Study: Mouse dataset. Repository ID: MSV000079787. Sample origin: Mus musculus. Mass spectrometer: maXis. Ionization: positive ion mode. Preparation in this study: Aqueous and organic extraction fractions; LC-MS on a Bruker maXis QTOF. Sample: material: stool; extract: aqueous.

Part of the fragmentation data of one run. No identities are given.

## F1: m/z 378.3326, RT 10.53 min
<mz>91.0525 97.9683 151.9927 158.0986 163.0795 164.9861 170.9962 174.0022 184.9729 185.1164 187.1419 191.1791 203.9164 204.0670 204.9892 211.1411 216.9763 226.8932 228.1210 229.9191 237.1636 239.0861 243.1251 245.9447 265.1384 266.1699 268.1184 277.1783 293.1837 295.1133 317.1760 321.2018 335.1866 341.1783 342.1785 378.3342</mz>
<i>9 7 8 7 7 8 9 8 9 7 7 7 7 8 8 7 7 9 8 8 8 8 8 7 8 7 8 7 9 8 8 7 20 14 7 100</i>

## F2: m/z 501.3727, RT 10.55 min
<mz>107.0840 135.8331 163.1532 175.1460 177.1657 177.9146 184.0726 191.1903 200.9968 201.1590 205.1887 219.0185 231.0612 261.0934 263.9795 317.1724 339.0344 341.7589 345.1041 357.2283 381.6613 401.1700 409.0894 437.3431 447.3228 448.3294 448.8479 462.2664 463.3122 471.3133 480.8268 484.3688 485.3198 492.3292 499.3738 501.3718</mz>
<i>12 6 6 9 8 6 6 6 6 9 7 7 6 7 6 7 9 6 6 6 6 6 8 6 7 10 6 8 7 6 7 6 7 6 22 100</i>

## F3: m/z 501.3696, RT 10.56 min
<mz>95.0862 98.1042 119.0855 120.0903 131.0832 133.9746 137.1303 175.1513 177.1682 189.9622 191.1407 231.1973 256.9167 267.1416 267.2099 269.1491 313.1489 323.0949 324.0114 331.1905 335.1829 349.8043 360.2363 367.1516 393.3537 397.0706 406.2484 443.7982 453.2097 463.3261 465.3395 471.3521 484.3028 499.3434 499.3616 501.3740</mz>
<i>8 6 7 7 6 6 7 7 7 8 6 7 6 8 6 8 7 7 7 9 8 6 8 7 7 6 7 9 6 6 8 7 7 13 10 100</i>

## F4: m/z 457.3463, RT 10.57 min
<mz>99.0803 105.0678 121.1048 135.0803 135.1134 147.1202 150.9641 163.1475 167.1121 176.1510 189.1659 191.1753 195.9835 201.1577 203.1805 204.0983 204.1921 218.2063 221.1975 224.9339 233.2285 255.9606 311.1809 322.1797 335.1963 352.1383 358.2333 369.1602 374.9800 395.3315 409.9351 422.7711 439.2816 439.3576 440.1956 457.3494</mz>
<i>11 9 9 9 13 14 9 22 9 9 9 25 9 11 12 9 9 9 9 9 9 10 13 10 10 9 9 8 9 9 9 11 9 9 9 100</i>

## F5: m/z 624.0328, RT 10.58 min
<mz>393.9723 455.9832 475.9922 477.9898 540.0054 558.0164 622.0286 624.0331</mz>
<i>4 3 4 5 15 5 100 3</i>

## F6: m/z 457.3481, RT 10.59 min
<mz>121.1000 125.0921 131.0040 158.0735 163.1414 175.1487 178.1662 186.0225 187.1452 189.1617 191.1770 200.0723 201.0080 201.1604 203.1778 204.1768 208.1758 217.1990 219.0331 226.1383 231.2104 232.1879 246.1507 249.1830 250.1857 298.1776 305.1531 315.1701 319.1913 368.9957 381.0938 391.1835 411.3602 443.2406 450.3923 457.3458</mz>
<i>7 7 7 8 7 7 7 7 12 12 15 7 10 12 19 8 8 12 7 7 11 8 7 10 7 8 7 7 8 8 7 10 9 7 8 100</i>

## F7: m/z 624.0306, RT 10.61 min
<mz>393.9691 477.9874 540.0057 558.0172 622.0287 624.0334</mz>
<i>4 5 14 4 100 3</i>

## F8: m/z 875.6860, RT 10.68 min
<mz>449.3387 450.3398 451.3486 467.3473 468.3525 469.3545 668.5225</mz>
<i>100 44 11 59 19 5 4</i>

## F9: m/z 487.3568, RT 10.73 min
<mz>95.0881 121.1087 162.0568 163.1469 176.1694 177.1610 189.1619 190.1706 195.0733 201.1592 215.1886 224.0153 234.9709 249.2201 269.1816 279.8387 281.1732 289.1162 291.1884 291.6957 321.2657 326.9950 344.2023 355.1884 409.3416 439.2188 449.2268 449.3334 455.3341 465.3019 467.3439 468.3514 473.3503 484.3777 485.3589 487.3499</mz>
<i>13 12 13 13 12 23 11 12 19 12 12 11 11 15 12 13 12 11 31 12 21 12 12 14 18 12 12 100 19 12 66 15 29 13 29 22</i>

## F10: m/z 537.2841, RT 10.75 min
<mz>107.0827 120.9949 126.0266 163.1557 177.1111 182.9887 193.0551 221.0377 226.9382 246.0787 259.0520 299.0305 331.1071 335.2229 415.1659 433.1973 435.2461 437.2700 447.2228 448.2334 449.2362 449.3328 463.2726 464.2882 465.2854 479.2270 492.4572 507.2676 508.2625 509.2920 510.2950 522.2533 532.3416 535.2712 535.3643 537.2836</mz>
<i>3 3 3 3 4 4 3 3 3 3 3 3 4 3 3 3 5 8 3 5 4 3 3 4 8 3 3 6 4 3 5 4 3 49 4 100</i>

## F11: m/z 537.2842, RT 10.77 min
<mz>95.0204 114.0676 222.1517 225.0384 258.9400 262.1911 278.3092 309.9627 344.2025 355.2337 370.9482 397.3721 405.8353 419.2251 422.2314 423.2643 434.2467 435.2564 436.2597 437.2726 438.2682 447.2133 447.2239 448.2155 449.2381 450.1348 450.2247 463.2462 497.2721 507.2697 508.2406 509.2820 510.2885 533.0310 535.2693 537.2842</mz>
<i>3 4 3 4 3 3 3 4 6 4 4 4 3 4 4 3 4 5 5 14 3 8 4 6 6 3 5 4 4 4 5 12 9 3 41 100</i>

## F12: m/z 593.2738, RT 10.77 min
<mz>139.0412 149.1282 165.0935 184.0699 198.1235 211.0599 217.1610 222.7513 226.2432 242.9236 269.0708 311.1791 316.2028 436.2710 445.1954 447.2157 449.2232 461.1802 462.3135 469.2934 499.0865 506.2238 507.2261 521.3104 529.3168 529.4714 533.1735 533.2553 534.2522 535.2716 547.3253 550.2469 565.2499 571.2415 582.0374 593.2717</mz>
<i>6 8 6 9 6 7 5 5 6 7 6 11 6 6 7 9 6 6 6 6 6 8 6 6 10 5 5 18 14 7 13 6 6 5 6 100</i>

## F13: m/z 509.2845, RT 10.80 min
<mz>136.9907 137.1253 158.0235 175.1541 187.1437 203.1799 233.1868 274.1811 291.1929 291.6998 292.1939 309.2064 341.9613 437.2651 446.3345 446.8260 449.3137 455.3375 455.8376 456.8140 457.3459 464.8467 465.3311 466.3248 467.3416 473.3459 473.8483 476.3516 481.3043 483.2933 484.8487 494.2564 501.3197 502.3209 504.9951 509.2870</mz>
<i>6 6 6 6 6 7 8 6 9 6 9 6 6 6 7 6 6 7 6 6 6 7 10 8 7 11 10 6 7 7 10 6 13 8 6 100</i>

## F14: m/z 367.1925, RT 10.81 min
<mz>95.0862 97.1054 97.9672 105.0018 105.0665 109.0980 120.0162 123.0386 124.0947 131.0172 145.0276 148.0583 157.0917 158.9907 161.1309 164.0110 176.0451 183.0433 187.0276 189.0882 200.1343 268.0891 271.1224 281.1768 282.1890 299.1837 300.1915 317.2033 318.1933 323.1307 328.1443 333.9525 353.1923 365.1872 365.2397 367.1944</mz>
<i>7 7 7 8 7 7 7 7 10 7 6 8 6 7 7 7 6 7 13 13 6 6 7 16 7 20 14 18 9 7 7 7 7 6 7 100</i>

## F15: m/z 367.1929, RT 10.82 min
<mz>97.0995 97.9649 99.9680 104.9997 110.9790 112.9903 119.0761 127.0138 137.0233 146.0359 147.0116 147.0502 149.9971 173.1395 177.9916 179.0383 183.0372 185.0487 190.0308 195.0698 205.0556 207.0259 209.0460 235.2519 237.0716 249.0809 259.0900 269.1067 271.0921 277.1124 282.1974 299.1886 317.1973 346.2336 365.2688 367.1933</mz>
<i>7 14 8 11 7 7 7 8 7 10 13 7 8 12 7 9 7 7 7 10 10 12 11 7 10 10 7 7 7 8 7 7 8 11 7 100</i>

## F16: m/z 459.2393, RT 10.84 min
<mz>91.0544 104.9985 119.0132 131.1088 141.9664 151.0691 161.0274 167.1919 169.0109 198.0955 203.1803 204.1922 223.0425 248.0905 251.0302 259.1162 292.9190 296.0987 299.0857 312.1320 317.2015 334.2799 337.1986 339.2213 343.2617 355.1512 367.1926 368.1996 369.2072 370.0750 385.2000 396.3017 441.2778 449.2696 455.1609 457.3548</mz>
<i>6 6 5 9 6 6 6 6 8 5 14 7 5 8 6 6 6 6 6 5 6 5 6 5 7 6 100 35 5 6 8 6 5 6 6 6</i>

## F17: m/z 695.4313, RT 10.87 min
<mz>136.9162 178.9594 191.0885 203.0335 204.1040 213.1558 215.0506 220.0683 221.9975 239.0338 250.1197 270.8923 284.9590 293.1745 308.1434 318.0883 331.0638 331.6869 342.2226 343.2027 351.2127 363.1584 367.1928 368.1956 369.2014 371.3968 385.2085 386.9636 399.4497 441.2305 448.2283 459.1864 495.4872 567.2054 666.0920 693.4985</mz>
<i>6 5 5 4 5 5 4 5 5 4 5 5 5 4 4 4 5 5 4 5 10 4 100 46 9 5 7 5 5 5 5 5 5 5 4 5</i>

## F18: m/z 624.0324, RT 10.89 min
<mz>343.1931 393.9690 475.9924 477.9889 540.0043 558.0168 622.0294</mz>
<i>7 4 3 5 14 5 100</i>

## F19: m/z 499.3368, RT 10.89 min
<mz>53.0068 107.0829 113.0941 128.0748 133.0967 145.0971 162.1330 184.9838 185.1246 187.1501 190.0802 200.0584 203.2009 211.0226 212.1256 217.0438 235.7651 242.1084 270.0842 289.2181 319.1993 325.1338 337.2027 372.2167 373.2127 411.2213 419.3208 420.1853 449.0758 483.1609 484.2551 484.3031 485.3127 497.3267 497.3703 499.3395</mz>
<i>3 3 3 3 3 4 3 3 5 3 3 3 3 3 4 3 3 3 3 3 5 3 6 8 3 3 3 3 3 4 5 8 5 4 5 100</i>

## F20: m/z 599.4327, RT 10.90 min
<mz>319.1932 320.1954 321.1973 337.2035 338.2068 355.2152</mz>
<i>75 16 3 100 22 11</i>

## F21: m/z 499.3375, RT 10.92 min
<mz>121.1023 144.9341 145.0707 151.0104 163.1532 189.1665 191.1813 203.1780 203.1823 206.1249 206.1592 207.1720 217.1933 218.1220 231.0915 234.1421 241.1678 241.8080 242.1143 298.1296 301.2511 319.1905 320.2109 329.2556 340.1787 345.2853 372.2124 373.2148 392.3339 404.3253 409.3430 471.2960 483.3341 484.3061 496.8482 499.3379</mz>
<i>4 3 3 4 4 6 3 6 5 3 3 3 3 5 3 3 3 3 5 3 4 6 4 4 3 5 11 5 4 4 5 3 4 4 3 100</i>

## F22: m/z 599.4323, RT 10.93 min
<mz>319.1932 320.1978 337.2040 338.2067 355.2141</mz>
<i>68 15 100 18 9</i>

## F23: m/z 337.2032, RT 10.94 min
<mz>110.9737 131.0007 132.9980 144.9934 151.0033 151.9926 152.9961 153.0190 153.9901 156.9802 157.0161 159.0113 164.9942 165.9964 167.0097 169.0132 170.9943 174.9899 183.0271 184.9850 185.0088 186.0130 186.9806 187.0076 189.0068 195.0398 199.0005 199.0252 203.0209 209.0103 225.0381 227.0349 233.0818 253.0719 319.1918 337.2065</mz>
<i>29 35 18 16 25 18 29 34 18 23 22 20 15 17 26 16 76 36 16 38 23 18 18 18 18 18 25 28 24 22 20 25 17 17 100 86</i>

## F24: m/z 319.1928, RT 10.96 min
<mz>93.0728 97.9670 104.9984 107.0909 110.9744 111.9771 115.9822 119.0152 119.0957 120.0852 121.1022 122.0480 123.0814 123.1167 133.0996 135.1163 137.1453 141.0478 147.1098 161.0627 165.1344 165.1676 168.0473 169.8270 183.1287 189.0388 189.1658 191.0747 234.0476 240.0958 245.2209 248.9846 257.1017 279.1272 317.1483 319.1912</mz>
<i>10 9 10 8 9 10 10 13 11 9 10 10 9 9 10 9 10 11 9 9 9 8 10 9 10 12 15 10 9 9 9 11 12 9 9 100</i>

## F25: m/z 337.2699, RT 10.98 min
<mz>128.9878 131.0000 139.0035 142.9971 148.9893 148.9976 149.0053 151.0032 152.9948 153.0222 154.9967 156.9769 164.9984 165.0210 167.0358 170.9928 171.0312 174.9889 176.9839 177.0210 181.0547 184.9877 185.0068 185.0442 189.0044 191.0076 199.0024 200.9994 205.0023 211.0259 225.0381 237.0455 319.1946 320.1957 335.1528 337.2729</mz>
<i>21 59 23 26 26 22 20 30 35 38 25 41 22 53 44 69 20 20 21 19 20 31 44 18 20 20 19 26 22 18 25 21 100 19 19 43</i>

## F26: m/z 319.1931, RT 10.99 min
<mz>97.9695 98.9735 109.0995 109.1188 112.9855 122.0282 124.9898 128.9907 129.9940 131.0039 133.1017 147.1184 153.0213 163.1437 171.0274 175.1512 181.1545 184.9918 185.2030 203.0611 213.1206 215.1449 223.0989 223.1346 225.0771 225.1516 227.0933 239.8801 241.1079 245.2304 251.1373 261.1094 263.1138 265.1091 295.1815 319.1936</mz>
<i>15 14 16 17 15 15 15 14 16 14 15 23 14 14 24 14 15 17 15 16 14 21 20 14 14 16 14 19 15 17 14 15 14 14 17 100</i>

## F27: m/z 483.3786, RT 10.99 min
<mz>108.0570 117.9732 133.1020 135.1186 159.1212 170.0969 182.0235 185.0919 188.0960 189.0416 203.0561 207.1032 210.1272 225.0025 237.0961 245.0715 255.2128 285.1034 290.2070 319.1998 337.2045 338.2023 355.2186 355.9767 399.3184 443.3328 449.2399 451.3541 453.3648 454.3660 454.4222 455.8658 458.2570 480.3540 481.3582 483.3772</mz>
<i>5 5 5 4 4 5 6 5 4 5 4 5 5 5 5 4 4 4 5 4 10 4 7 5 6 4 4 5 17 9 4 4 5 4 38 100</i>

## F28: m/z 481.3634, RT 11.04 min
<mz>130.9990 133.0548 148.9387 177.1562 190.0774 194.9957 201.9997 203.0080 222.0746 253.0917 255.2447 271.1675 283.1645 291.0995 297.1888 299.6883 303.0327 316.9535 329.2267 337.2054 340.6560 345.2409 359.2097 361.2139 387.8136 390.0115 397.2214 423.2422 447.8994 451.3619 453.3730 454.3672 477.7122 479.3107 479.3461 481.3674</mz>
<i>9 9 11 9 9 8 9 9 9 10 8 8 9 9 10 9 11 8 9 25 9 8 9 9 8 8 8 9 9 11 36 9 10 12 13 100</i>

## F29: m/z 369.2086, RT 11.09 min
<mz>107.0826 109.1043 119.0848 121.1044 135.1158 152.0344 153.0230 154.0953 156.0060 157.0278 161.1313 175.1487 189.1593 198.0470 199.0434 201.0448 213.0860 216.1181 219.2100 223.0573 229.1947 243.2027 257.1241 269.1491 271.9415 287.1705 297.9990 299.1992 315.1667 319.1847 327.2083 331.9540 337.2058 341.1949 344.1693 369.2080</mz>
<i>12 14 19 30 21 12 14 12 13 15 24 20 20 13 12 13 12 12 15 12 12 14 14 12 15 12 14 13 14 12 18 13 15 12 14 100</i>

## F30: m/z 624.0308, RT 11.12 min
<mz>393.9706 477.9870 540.0058 558.0134 622.0295 624.0349</mz>
<i>3 6 13 5 100 3</i>

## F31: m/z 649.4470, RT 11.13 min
<mz>147.0672 163.1533 178.0819 187.1120 218.1446 231.0673 231.0945 258.1944 259.9659 265.0250 287.0728 311.0608 328.1768 343.2175 344.2580 345.2447 362.1579 367.1938 368.1964 369.2080 370.2124 386.6896 387.1476 387.2192 389.0335 391.1798 401.1581 420.2178 454.7025 472.3855 506.2707 541.2738 647.3223 647.3725 647.4636 649.4390</mz>
<i>8 6 7 6 6 6 5 5 6 6 5 6 6 6 6 6 6 22 7 100 38 5 5 10 6 7 6 6 6 5 7 5 9 9 8 6</i>

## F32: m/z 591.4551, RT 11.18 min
<mz>108.0923 110.0168 119.0871 124.0439 131.0152 144.9989 151.0179 159.1314 181.8734 191.1767 201.0168 214.0111 218.0831 269.9500 279.2267 293.2050 296.1024 313.1985 319.2539 321.2422 337.2070 344.8937 360.2669 399.8241 407.6902 408.1846 417.1405 449.1661 454.4818 492.3076 527.3016 562.3439 572.3747 575.3765 589.3886 591.4590</mz>
<i>11 9 10 9 11 12 8 11 9 9 9 10 9 9 11 22 9 8 9 33 9 9 9 10 11 11 11 10 9 9 9 10 11 20 10 100</i>

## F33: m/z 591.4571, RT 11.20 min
<mz>124.0816 125.0901 151.1108 152.9833 168.0398 180.0237 182.9918 207.0605 210.0755 251.0903 252.0816 276.0894 293.2073 295.1975 301.1443 313.0647 320.2077 321.2373 323.2169 323.2455 330.2064 333.1568 335.1709 338.1997 355.2228 365.3504 366.1040 421.6759 440.2420 451.7920 475.3666 504.1194 520.0212 533.2659 564.2947 591.4544</mz>
<i>13 11 11 11 10 10 11 10 11 12 14 10 12 12 10 13 10 19 12 12 10 10 14 11 11 10 10 11 11 11 10 10 13 13 11 100</i>

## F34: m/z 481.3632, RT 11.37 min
<mz>101.9336 121.0979 136.0954 139.1117 157.9986 158.8879 188.0470 190.1625 203.1385 203.1754 209.0210 210.9157 247.9308 258.0633 263.1815 268.9305 275.9967 282.9904 288.1292 295.2125 299.1202 301.0612 309.1260 320.1968 331.2070 356.2060 383.2923 383.3430 405.2022 405.2343 435.3530 441.5289 456.1764 465.3354 479.3506 481.3654</mz>
<i>34 52 26 38 32 28 26 31 26 29 25 27 26 27 28 27 33 28 27 26 31 26 28 26 30 26 27 26 28 34 26 28 27 29 44 100</i>

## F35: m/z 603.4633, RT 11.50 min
<mz>319.1942 320.2018 321.2093 322.2133 323.2112 325.2040 337.2039 338.2088 339.2189 340.2239 341.2252 345.2131 357.2292 358.2342 601.4528</mz>
<i>14 5 66 17 3 3 17 5 100 19 5 3 17 5 5</i>

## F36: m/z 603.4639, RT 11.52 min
<mz>319.1918 320.1964 321.2084 322.2112 337.2044 338.2006 339.2191 340.2250 357.2299 358.2345 359.2335</mz>
<i>15 4 68 14 20 4 100 27 25 7 4</i>

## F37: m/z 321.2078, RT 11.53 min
<mz>55.9027 93.0729 95.0862 97.1000 107.0849 109.0991 110.9728 111.0777 115.9844 121.0977 122.9427 125.1279 132.9651 133.9885 135.1176 139.1086 144.1087 149.1259 151.1499 158.0211 165.0936 167.0376 173.0244 177.1642 181.1600 205.0634 219.1129 237.1183 247.2409 252.1383 261.1157 262.1462 281.1387 283.1579 319.1950 321.2068</mz>
<i>12 16 14 15 14 15 15 14 17 15 12 12 13 13 14 27 17 25 13 17 14 16 12 16 15 15 15 15 29 12 14 13 12 17 40 100</i>

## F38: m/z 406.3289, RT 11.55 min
<mz>95.0901 119.0284 123.1190 130.9808 148.9703 167.0016 177.0529 187.0712 187.1392 226.0188 233.1154 237.1034 247.1229 263.0620 264.2642 269.1459 271.0070 294.8774 319.1982 320.1967 321.2064 322.2108 331.3137 333.2673 337.2028 338.2177 339.2182 340.2221 357.2269 358.2331 359.2625 360.2694 360.3203 361.3314 371.2342 372.2219</mz>
<i>4 4 5 5 4 5 4 7 5 5 5 4 4 4 4 5 4 5 13 8 58 13 5 5 7 5 100 28 17 7 5 7 4 6 4 4</i>

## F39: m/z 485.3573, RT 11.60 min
<mz>76.0400 103.0579 135.1206 147.1251 151.1132 157.0294 159.1188 176.0296 195.1180 209.0699 231.1006 276.0992 287.1133 316.9926 321.2100 326.8478 333.1385 334.1927 337.1170 339.2137 343.2323 351.2241 357.2280 360.2516 363.2268 364.1491 371.2196 384.3490 384.9462 419.2230 445.1368 463.1656 481.2120 482.3833 483.3452 485.3573</mz>
<i>8 8 7 7 9 7 7 8 10 7 7 8 7 7 13 7 7 8 8 24 7 7 12 8 7 7 12 8 7 7 8 7 8 7 37 100</i>

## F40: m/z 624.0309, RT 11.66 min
<mz>393.9670 475.9920 477.9867 540.0061 558.0173 622.0289</mz>
<i>4 3 5 13 5 100</i>
